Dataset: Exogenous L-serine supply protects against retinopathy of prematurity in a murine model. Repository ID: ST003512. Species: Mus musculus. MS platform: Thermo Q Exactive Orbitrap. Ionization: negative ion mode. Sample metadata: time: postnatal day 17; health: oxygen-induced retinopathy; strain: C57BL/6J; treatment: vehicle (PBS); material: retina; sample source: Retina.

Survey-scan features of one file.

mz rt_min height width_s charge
87.974 6.98 1.6e4 15 -
190.080 6.98 1.6e4 10 -
178.982 6.98 1.4e4 9 -
147.074 6.98 1.3e4 18 -
256.030 7.00 8.1e4 20 -
166.982 7.00 7.1e4 93 -
194.867 7.00 6.1e4 5 -
269.978 7.00 5.4e4 15 -
84.569 7.00 4.2e4 8 -
96.983 7.00 3.3e4 8 -
78.370 7.00 3.0e4 12 -
221.855 7.00 2.6e4 20 -
353.888 7.00 2.1e4 15 -
214.831 7.00 1.9e4 23 -
794.552 7.00 1.8e4 37 -
88.792 7.02 4.6e4 9 -
90.011 7.02 3.6e4 10 -
69.905 7.02 3.4e4 13 -
100.662 7.02 3.1e4 14 -
298.988 7.02 3.0e4 12 -
271.974 7.02 2.7e4 13 -
157.283 7.02 2.6e4 9 -
294.992 7.02 2.5e4 20 -
629.136 7.02 2.3e4 18 -
78.339 7.02 2.3e4 23 -
72.992 7.02 2.1e4 6 -
134.018 7.02 2.1e4 23 -
115.555 7.02 2.1e4 13 -
78.401 7.02 1.4e4 8 -
78.787 7.02 1.3e4 13 -
821.572 7.02 1.3e4 20 -
201.056 7.04 6.8e4 14 -
89.254 7.04 5.4e4 15 -
84.570 7.04 4.5e4 12 -
78.370 7.04 4.0e4 14 -
88.473 7.04 4.0e4 18 -
134.019 7.04 3.3e4 15 -
100.663 7.04 3.0e4 19 -
462.223 7.04 2.8e4 18 -
353.893 7.04 2.7e4 20 -
78.340 7.04 2.6e4 14 -
115.556 7.04 2.6e4 19 -
279.619 7.04 2.6e4 17 -
157.286 7.04 2.4e4 19 -
69.879 7.04 2.0e4 9 -
94.963 7.04 1.9e4 12 -
162.029 7.04 1.7e4 33 -
226.491 7.04 1.7e4 18 -
142.049 7.04 1.6e4 8 -
80.545 7.04 1.3e4 11 -
106.020 7.06 1.0e5 22 -
88.792 7.06 5.8e4 8 -
199.036 7.06 5.4e4 14 -
287.988 7.06 3.8e4 14 -
154.941 7.06 3.8e4 37 -
219.032 7.06 3.4e4 17 -
103.020 7.06 2.6e4 14 -
88.472 7.06 2.3e4 20 -
91.237 7.06 2.0e4 15 -
489.334 7.06 2.0e4 9 -
83.400 7.06 2.0e4 13 -
69.904 7.06 1.9e4 23 -
227.067 7.06 1.7e4 22 -
86.852 7.06 1.5e4 14 -
67.639 7.06 1.4e4 8 -
108.044 7.06 1.3e4 18 -
332.990 7.06 1.2e4 17 -
293.050 7.08 9.5e4 11 -
235.038 7.08 6.2e4 11 -
136.027 7.08 4.1e4 17 -
107.055 7.08 3.6e4 31 -
135.059 7.08 3.6e4 11 -
78.371 7.08 3.2e4 20 -
192.997 7.08 3.2e4 18 -
221.858 7.08 3.1e4 9 -
245.077 7.08 3.1e4 13 -
84.571 7.08 2.9e4 10 -
379.099 7.08 2.9e4 14 -
215.092 7.08 2.7e4 18 -
256.094 7.08 2.6e4 6 -
78.371 7.08 2.6e4 9 -
683.451 7.08 2.3e4 8 -
826.971 7.08 2.3e4 8 -
268.094 7.08 1.6e4 15 -
234.098 7.08 1.6e4 28 -
244.119 7.08 1.5e4 27 -
309.024 7.08 1.5e4 6 -
144.019 7.08 1.4e4 13 -
230.067 7.08 1.4e4 18 -
203.056 7.08 1.3e4 31 -
112.050 7.10 8.7e4 14 -
182.011 7.10 7.4e4 13 -
350.108 7.10 4.5e4 17 -
194.048 7.10 4.3e4 14 -
100.664 7.10 1.8e4 19 -
269.247 7.10 1.7e4 18 -
250.083 7.10 1.7e4 11 -
115.501 7.10 1.5e4 9 -
217.835 7.10 1.5e4 21 -
172.986 7.10 1.4e4 15 -
190.061 7.10 1.3e4 13 -
87.044 7.13 5.6e4 27 -
223.962 7.13 2.6e4 14 -
235.081 7.13 2.6e4 9 -
315.032 7.13 2.2e4 11 -
176.045 7.13 2.1e4 18 -
84.572 7.13 1.7e4 10 -
186.066 7.13 1.6e4 15 -
153.065 7.13 1.5e4 18 -
88.474 7.13 1.2e4 12 -
176.001 7.15 3.0e4 9 -
125.070 7.15 2.0e4 15 -
152.081 7.15 1.7e4 28 -
215.104 7.15 1.7e4 24 -
85.998 7.15 1.7e4 15 -
214.091 7.15 1.7e4 10 -
235.072 7.15 1.5e4 6 -
190.080 7.15 1.5e4 33 -
188.064 7.15 1.4e4 12 -
114.018 7.15 1.3e4 27 -
245.114 7.15 1.2e4 29 -
135.001 7.17 3.7e4 14 -
270.110 7.17 1.5e4 15 -
98.035 7.19 2.5e4 35 -
369.060 7.19 2.4e4 12 -
130.049 7.19 1.7e4 14 -
147.030 7.21 3.6e4 15 -
106.979 7.21 2.4e4 10 -
125.015 7.21 2.3e4 12 -
109.050 7.21 1.7e4 19 -
129.044 7.21 1.6e4 30 -
149.045 7.23 1.0e5 37 -
107.055 7.23 3.0e4 7 -
94.996 7.23 1.9e4 17 -
119.047 7.23 1.7e4 26 -
173.094 7.25 2.6e4 8 -
167.056 7.25 2.0e4 19 -
124.058 7.25 1.5e4 28 -
148.069 7.25 1.5e4 13 -
100.984 7.25 1.2e4 32 -
79.956 7.28 4.6e4 13 -
73.028 7.28 3.6e4 13 -
94.962 7.28 2.8e4 73 -
121.028 7.28 1.5e4 10 -
322.091 7.28 1.4e4 10 -
137.023 7.30 4.0e4 12 -
107.933 7.30 3.1e4 31 -
125.989 7.30 1.2e4 10 -
147.044 7.32 6.7e4 14 -
119.033 7.32 4.5e4 17 -
84.044 7.32 2.0e4 15 -
236.055 7.32 1.2e4 15 -
160.061 7.34 4.0e4 32 -
147.030 7.34 2.9e4 9 -
146.045 7.34 1.7e4 22 -
132.019 7.34 1.6e4 26 -
96.032 7.34 1.3e4 14 -
205.831 7.34 1.2e4 18 -
338.036 7.38 8.7e4 15 -
173.094 7.38 5.1e4 11 -
177.039 7.38 4.0e4 5 -
253.049 7.38 3.6e4 14 -
194.904 7.38 2.1e4 39 -
164.032 7.38 1.8e4 14 -
408.140 7.38 1.4e4 17 -
72.992 7.38 1.2e4 13 -
105.935 7.40 8.6e4 35 -
348.063 7.40 3.2e4 14 -
139.005 7.40 1.8e4 23 -
156.074 7.40 1.7e4 15 -
259.094 7.42 1.4e4 17 -
203.833 7.42 1.3e4 18 -
147.030 7.45 2.7e4 9 -
132.866 7.45 1.8e4 19 -
196.993 7.47 9.2e4 23 -
300.038 7.47 8.2e4 15 -
232.923 7.47 7.1e4 19 -
100.039 7.47 1.6e4 21 -
178.982 7.47 1.5e4 27 -
134.863 7.47 1.4e4 18 -
208.061 7.47 1.2e4 17 -
173.956 7.49 4.5e4 21 1
310.901 7.49 1.2e4 17 -
194.938 7.51 2.9e4 19 -
94.996 7.51 2.7e4 10 -
155.945 7.51 2.6e4 15 -
156.943 7.51 1.5e4 18 -
221.029 7.51 1.3e4 35 -
134.972 7.51 1.3e4 6 -
126.018 7.53 4.5e4 16 -
174.953 7.53 3.3e4 21 -
212.833 7.53 1.7e4 36 -
116.034 7.55 4.3e4 13 -
94.963 7.55 2.5e4 24 -
192.032 7.55 2.3e4 13 -
144.029 7.57 7.9e4 16 -
106.060 7.60 6.3e4 26 -
91.039 7.60 5.3e4 12 -
107.055 7.60 2.4e4 17 -
301.999 7.62 4.2e4 8 -
411.126 7.62 1.7e4 14 -
123.901 7.64 1.0e5 35 -
122.974 7.64 6.4e4 50 -
386.119 7.64 4.8e4 14 -
125.899 7.64 4.3e4 12 -
226.082 7.64 2.7e4 18 -
543.138 7.64 1.9e4 18 -
285.270 7.64 1.3e4 30 -
74.023 7.64 1.2e4 17 -
143.106 7.66 2.1e4 58 -
154.086 7.66 1.9e4 19 -
121.028 7.66 1.5e4 12 -
217.835 7.66 1.4e4 19 -
279.232 7.66 1.2e4 7 -
103.014 7.68 2.3e4 13 -
134.020 7.68 2.2e4 13 -
107.015 7.68 2.2e4 29 -
88.474 7.68 1.6e4 20 -
100.663 7.68 1.5e4 18 -
173.008 7.71 8.8e4 12 -
135.058 7.71 7.3e4 6 -
117.019 7.71 4.5e4 18 -
147.030 7.71 3.0e4 12 -
177.040 7.71 2.4e4 15 -
302.051 7.73 1.0e5 14 -
330.068 7.73 5.9e4 13 -
231.097 7.73 2.8e4 18 -
112.987 7.73 2.3e4 14 -
78.371 7.73 2.3e4 12 -
84.573 7.73 2.3e4 20 -
265.876 7.73 1.7e4 14 -
268.277 7.73 1.5e4 10 -
187.183 7.73 1.2e4 17 -
101.059 7.73 1.2e4 64 -
396.115 7.75 9.9e4 13 1
136.027 7.75 9.1e4 13 -
803.234 7.75 7.8e4 14 1
305.028 7.75 2.4e4 16 -
825.216 7.75 1.6e4 22 -
351.055 7.75 1.5e4 18 -
629.137 7.75 1.4e4 25 -
115.557 7.75 1.3e4 17 -
557.135 7.77 7.4e4 22 1
134.022 7.77 2.7e4 6 -
128.061 7.77 2.7e4 14 -
264.099 7.77 2.0e4 13 -
201.112 7.77 1.9e4 12 -
72.992 7.77 1.8e4 11 -
265.878 7.77 1.7e4 13 -
93.027 7.77 1.7e4 17 -
78.371 7.77 1.6e4 13 -
115.075 7.77 1.6e4 40 -
78.371 7.77 1.6e4 8 -
573.109 7.77 1.5e4 18 -
311.037 7.77 1.4e4 12 -
84.027 7.77 1.3e4 29 -
89.039 7.77 1.2e4 12 -
115.557 7.77 1.2e4 15 -
221.863 7.79 2.2e4 10 -
237.054 7.79 2.0e4 30 -
133.998 7.79 1.7e4 53 -
282.251 7.79 1.4e4 16 -
353.890 7.79 1.4e4 11 -
683.472 7.79 1.4e4 13 -
69.905 7.79 1.4e4 18 -
157.286 7.79 1.3e4 9 -
135.059 7.81 6.4e4 17 -
73.028 7.81 2.0e4 22 -
323.030 7.81 1.8e4 17 -
268.275 7.81 1.7e4 15 -
226.760 7.83 6.0e4 11 -
140.918 7.83 4.5e4 11 -
303.680 7.83 4.3e4 5 -
301.682 7.83 3.3e4 5 -
84.572 7.83 2.0e4 18 -
305.678 7.83 1.9e4 5 -
142.916 7.85 5.0e4 11 -
258.781 7.85 4.4e4 11 -
269.961 7.85 2.4e4 9 -
256.783 7.85 2.3e4 15 -
290.953 7.85 1.9e4 11 -
254.932 7.85 1.9e4 13 -
288.955 7.85 1.8e4 11 -
171.138 7.85 1.4e4 71 -
260.779 7.87 2.3e4 12 -
271.959 7.87 2.0e4 13 -
254.881 7.87 1.8e4 10 -
252.934 7.87 1.8e4 14 -
80.929 7.87 1.6e4 9 -
78.930 7.87 1.2e4 9 -
117.019 7.90 2.9e4 8 -
176.056 7.90 2.1e4 8 -
252.883 7.90 2.0e4 15 -
195.066 7.90 1.3e4 11 -
112.987 7.93 2.3e4 6 -
179.033 7.93 1.6e4 15 -
71.013 7.95 7.3e4 30 -
338.072 7.95 6.0e4 14 -
254.033 7.95 3.0e4 16 -
190.034 7.95 2.4e4 28 -
116.034 7.95 2.3e4 14 -
147.048 7.95 2.2e4 15 -
249.781 7.95 2.0e4 10 -
247.783 7.95 1.4e4 7 -
347.024 7.95 1.3e4 12 -
441.088 7.97 1.6e4 28 -
388.135 7.97 1.4e4 13 -
102.018 7.97 1.3e4 24 -
149.045 7.99 4.6e4 37 -
112.987 7.99 2.8e4 16 -
130.059 7.99 2.2e4 11 -
178.814 7.99 2.2e4 31 -
176.816 7.99 1.5e4 28 -
108.019 8.02 9.6e4 18 -
151.058 8.02 2.6e4 7 -
150.991 8.02 2.3e4 14 -
236.003 8.02 2.3e4 21 -
136.100 8.02 1.8e4 13 -
127.075 8.04 4.5e4 18 -
74.023 8.04 1.7e4 15 -
192.032 8.04 1.7e4 20 -
313.163 8.04 1.2e4 62 -
193.070 8.06 1.0e5 14 1
152.022 8.06 3.5e4 13 -
503.194 8.06 1.8e4 24 -
273.027 8.06 1.3e4 17 -
199.983 8.06 1.2e4 9 -
75.007 8.08 5.8e4 16 -
203.066 8.08 3.8e4 16 -
130.113 8.08 2.2e4 14 -
239.957 8.08 1.2e4 12 -
151.061 8.10 2.2e4 31 -
125.071 8.10 1.5e4 20 -
121.028 8.12 1.8e4 26 -
304.051 8.14 1.6e4 17 -
364.980 8.14 1.4e4 9 -
106.059 8.16 4.6e4 15 -
94.996 8.16 2.6e4 30 -
517.210 8.16 1.4e4 24 -
194.938 8.21 2.6e4 20 -
292.890 8.23 1.9e4 19 -
178.982 8.23 1.4e4 28 -
174.953 8.25 2.9e4 25 -
155.945 8.25 2.5e4 34 -
268.049 8.25 1.3e4 12 -
196.993 8.27 8.5e4 47 -
194.867 8.27 5.8e4 43 -
173.956 8.27 4.5e4 31 1
116.927 8.27 3.8e4 49 -
784.148 8.27 2.3e4 13 1
112.987 8.27 2.0e4 13 -
224.055 8.27 1.7e4 9 -
205.831 8.27 1.7e4 28 -
293.113 8.30 6.3e4 10 1
107.933 8.30 4.8e4 44 -
196.071 8.30 3.1e4 9 -
203.833 8.30 1.8e4 27 -
139.006 8.30 1.6e4 49 -
156.943 8.30 1.3e4 37 -
265.147 8.33 3.1e4 18 -
198.864 8.33 1.4e4 43 -
199.983 8.35 1.2e4 10 -
225.054 8.38 5.7e4 20 -
106.060 8.38 3.3e4 14 -
241.037 8.38 1.6e4 13 -
143.035 8.38 1.5e4 26 -
107.055 8.38 1.3e4 26 -
116.049 8.40 1.1e5 14 -
225.063 8.40 7.3e4 15 1
196.865 8.40 5.0e4 43 -
377.047 8.40 4.8e4 15 -
132.866 8.40 1.4e4 27 -
160.060 8.42 5.1e4 13 -
429.153 8.42 3.5e4 9 1
142.065 8.42 3.3e4 14 -
334.026 8.42 2.7e4 17 -
119.024 8.42 1.8e4 27 -
204.079 8.42 1.4e4 15 -
192.022 8.42 1.4e4 19 -
259.129 8.44 7.5e4 11 1
124.006 8.44 3.6e4 18 -
106.020 8.44 3.3e4 15 -
216.098 8.44 2.1e4 9 -
117.019 8.44 2.0e4 11 -
203.135 8.44 1.4e4 6 -
107.015 8.44 1.3e4 23 -
106.060 8.46 3.1e4 22 -
82.960 8.50 1.7e4 15 -
376.113 8.50 1.6e4 9 -
195.043 8.53 8.0e4 13 -
153.029 8.55 5.2e4 14 -
215.836 8.55 3.3e4 45 -
393.090 8.55 2.8e4 11 -
94.996 8.55 2.3e4 26 -
303.001 8.55 2.3e4 13 -
203.868 8.55 2.2e4 18 -
355.044 8.55 2.0e4 12 -
205.866 8.55 1.8e4 21 -
217.834 8.55 1.7e4 11 -
345.022 8.55 1.6e4 8 -
